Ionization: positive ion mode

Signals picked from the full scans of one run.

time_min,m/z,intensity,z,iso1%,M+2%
9.54,142.958,6.2e0,-,-,-
9.58,154.987,2.3e1,-,-,-
9.58,102.094,6.1e0,-,-,-
9.59,128.954,4.9e1,-,-,-
9.61,139.987,3.1e1,-,-,-
9.61,111.979,2.4e1,-,-,-
9.61,275.197,6.9e0,-,-,-
9.62,110.516,5.1e0,-,-,-
9.63,130.007,1.4e1,-,-,-
9.64,169.975,1.8e1,-,-,-
9.64,147.967,6.1e0,-,-,-
9.66,111.984,2.2e1,-,-,-
9.67,140.957,6.6e0,-,-,-
9.68,111.519,2.4e1,-,-,-
9.68,102.018,1.1e1,-,-,-
9.68,143.035,7.1e0,-,-,-
9.69,128.952,4.9e1,-,-,-
9.70,158.003,3.0e1,-,-,-
9.70,154.990,2.1e1,-,-,-
9.70,114.969,9.0e0,-,-,-
9.71,143.966,2.2e1,-,-,-
9.71,145.930,1.6e1,-,-,-
9.71,112.519,9.1e0,-,-,-
9.71,101.074,7.9e0,-,-,-
9.72,112.964,1.4e1,-,-,-
9.72,113.012,1.0e1,-,-,-
9.72,159.966,1.0e1,-,-,-
9.73,111.980,1.9e1,-,-,-
9.73,303.886,9.1e0,-,-,-
9.74,169.979,1.4e1,-,-,-
9.78,149.948,6.1e0,-,-,-
9.79,102.012,1.0e1,-,-,-
9.79,101.068,5.1e0,-,-,-
9.81,154.990,2.4e1,-,-,-
9.81,143.958,1.9e1,-,-,-
9.81,130.012,1.7e1,-,-,-
9.82,111.521,1.8e1,-,-,-
9.82,110.521,6.1e0,-,-,-
9.83,139.989,2.7e1,-,-,-
9.83,169.976,1.6e1,-,-,-
9.84,145.930,1.3e1,-,-,-
9.86,158.006,2.2e1,-,-,-
9.87,112.957,1.4e1,-,-,-
9.87,114.967,8.1e0,-,-,-
9.87,144.983,7.6e0,-,-,-
9.87,153.991,6.1e0,-,-,-
9.87,127.968,6.1e0,-,-,-
9.88,171.988,1.1e1,-,-,-
9.88,112.513,9.1e0,-,-,-
9.89,241.883,1.6e1,-,-,-
9.89,143.954,1.5e1,-,-,-
9.89,113.018,1.5e1,-,-,-
9.90,115.966,2.0e1,-,-,-
9.91,186.959,4.2e1,-,-,-
9.93,143.958,1.7e1,-,-,-
9.93,100.013,7.1e0,-,-,-
9.94,112.516,1.1e1,-,-,-
9.94,138.983,6.1e0,-,-,-
9.94,111.521,2.2e1,-,-,-
9.97,139.986,2.7e1,-,-,-
9.97,115.962,1.6e1,-,-,-
9.97,169.975,1.5e1,-,-,-
9.99,351.252,8.7e0,-,-,-
10.00,139.990,2.5e1,-,-,-
10.00,102.014,1.5e1,-,-,-
10.00,243.896,6.1e0,-,-,-
10.01,130.964,4.1e1,-,-,-
10.01,126.961,6.1e0,-,-,-
10.02,100.509,2.5e1,-,-,-
10.02,236.933,1.1e1,-,-,-
10.02,117.937,6.1e0,-,-,-
10.03,140.999,1.0e1,-,-,-
10.04,171.996,1.1e1,-,-,-
10.04,165.980,8.1e0,-,-,-
10.05,113.013,8.1e0,-,-,-
10.05,130.011,1.6e1,-,-,-
10.05,112.519,1.3e1,-,-,-
10.07,159.965,1.7e1,-,-,-
10.07,163.991,7.6e0,-,-,-
10.08,186.954,4.2e1,-,-,-
10.09,460.269,3.4e1,-,-,-
10.09,446.256,2.6e1,-,-,-
10.09,241.892,1.7e1,-,-,-
10.11,154.988,1.7e1,-,-,-
10.11,415.205,4.3e1,-,-,-
10.12,318.301,1.1e1,-,-,-
10.13,117.963,1.0e1,-,-,-
10.14,158.002,2.9e1,-,-,-
10.16,100.013,1.3e1,-,-,-
10.16,140.997,1.0e1,-,-,-
10.16,143.042,6.1e0,-,-,-
10.16,130.967,4.3e1,-,-,-
10.16,102.018,1.0e1,-,-,-
10.16,101.069,6.1e0,-,-,-
10.17,112.960,1.6e1,-,-,-
10.17,112.515,1.4e1,-,-,-
10.17,145.953,9.4e0,-,-,-
10.18,165.987,6.2e0,-,-,-
10.19,243.886,9.1e0,-,-,-
10.20,171.149,6.1e0,-,-,-
10.22,111.983,2.1e1,-,-,-
10.22,114.966,7.2e0,-,-,-
10.24,346.298,2.4e1,-,-,-
10.24,100.010,1.1e1,-,-,-
10.26,187.964,6.1e0,-,-,-
10.26,185.987,5.1e0,-,-,-
10.27,111.519,2.3e1,-,-,-
10.27,102.013,9.2e0,-,-,-
10.28,172.000,8.1e0,-,-,-
10.29,699.357,4.2e1,-,-,-
10.30,730.277,4.0e1,-,-,-
10.30,241.885,1.9e1,-,-,-
10.30,660.349,1.5e1,-,-,-
10.30,142.989,6.1e0,-,-,-
10.31,659.354,4.7e1,-,-,-
10.31,695.400,2.2e1,-,-,-
10.32,261.229,2.2e1,-,-,-
10.32,112.955,1.3e1,-,-,-
10.32,404.334,1.3e1,-,-,-
10.32,140.996,1.3e1,-,-,-
10.33,701.345,1.6e1,-,-,-
10.33,160.963,8.1e0,-,-,-
10.33,286.120,5.1e0,-,-,-
10.33,730.292,4.6e1,-,-,-
10.33,158.006,2.8e1,-,-,-
10.33,167.987,5.1e0,-,-,-
10.34,694.389,5.1e1,-,-,-
10.34,367.147,3.6e1,2,41,-
10.34,368.142,1.8e1,-,-,-
10.34,169.978,1.5e1,-,-,-
10.34,733.284,1.2e1,-,-,-
10.34,406.174,9.1e0,-,-,-
10.35,699.333,4.3e1,-,-,-
10.35,261.222,2.4e1,-,-,-
10.35,366.145,2.1e1,-,-,-
10.36,731.288,3.0e1,-,-,-
10.36,498.309,2.5e1,-,-,-
10.36,115.965,1.7e1,-,-,-
10.37,111.985,2.5e1,-,-,-
10.38,186.957,3.6e1,-,-,-
10.38,102.008,9.1e0,-,-,-
10.39,182.964,9.5e0,-,-,-
10.40,128.951,4.6e1,-,-,-
10.41,113.017,1.4e1,-,-,-
10.41,102.091,9.1e0,-,-,-
10.42,110.019,3.6e1,-,-,-
10.43,182.977,2.1e1,-,-,-
10.44,241.888,1.8e1,-,-,-
10.44,117.962,1.0e1,-,-,-
10.44,101.070,8.1e0,-,-,-
10.44,259.897,6.1e0,-,-,-
10.44,102.086,6.1e0,-,-,-
10.44,128.955,4.3e1,-,-,-
10.44,158.001,2.7e1,-,-,-
10.45,115.967,2.4e1,-,-,-
10.45,335.252,1.8e1,-,-,-
10.45,156.972,7.1e0,-,-,-
10.46,101.011,6.1e0,-,-,-
10.47,112.516,1.5e1,-,-,-
10.48,158.004,2.7e1,-,-,-
10.48,114.976,9.1e0,-,-,-
10.48,336.255,6.1e0,-,-,-
10.49,452.239,2.1e1,-,-,-
10.49,111.979,1.7e1,-,-,-
10.49,140.995,1.4e1,-,-,-
10.49,101.506,5.1e0,-,-,-
10.50,130.008,2.1e1,-,-,-
10.50,171.999,8.0e0,-,-,-
10.50,126.959,6.1e0,-,-,-
10.51,492.266,1.9e1,-,-,-
10.51,241.882,1.6e1,-,-,-
10.51,117.954,1.2e1,-,-,-
10.51,260.884,5.1e0,-,-,-
10.53,184.070,5.1e0,-,-,-
10.54,111.984,1.8e1,-,-,-
10.54,113.012,1.4e1,-,-,-
10.54,184.986,2.4e1,-,-,-
10.54,156.989,9.8e0,-,-,-
10.55,111.520,2.3e1,-,-,-
10.55,159.971,1.0e1,-,-,-
10.59,335.253,4.2e1,-,-,-
10.59,732.298,2.0e1,-,-,-
10.59,368.138,1.7e1,-,-,-
10.60,367.143,4.7e1,-,-,-
10.60,261.221,4.4e1,-,-,-
10.60,143.960,2.1e1,-,-,-
10.60,117.961,8.9e0,-,-,-
10.60,367.649,1.6e1,-,-,-
10.61,186.960,3.9e1,-,-,-
10.61,515.316,1.9e1,-,-,-
10.62,659.347,2.1e1,-,-,-
10.62,115.966,2.0e1,-,-,-
10.62,130.010,1.4e1,-,-,-
10.63,335.258,4.2e1,-,-,-
10.63,497.302,2.9e1,-,-,-
10.63,143.958,2.0e1,-,-,-
10.63,677.359,1.3e1,-,-,-
10.63,660.361,6.1e0,-,-,-
10.64,113.017,1.2e1,-,-,-
10.64,303.884,6.1e0,-,-,-
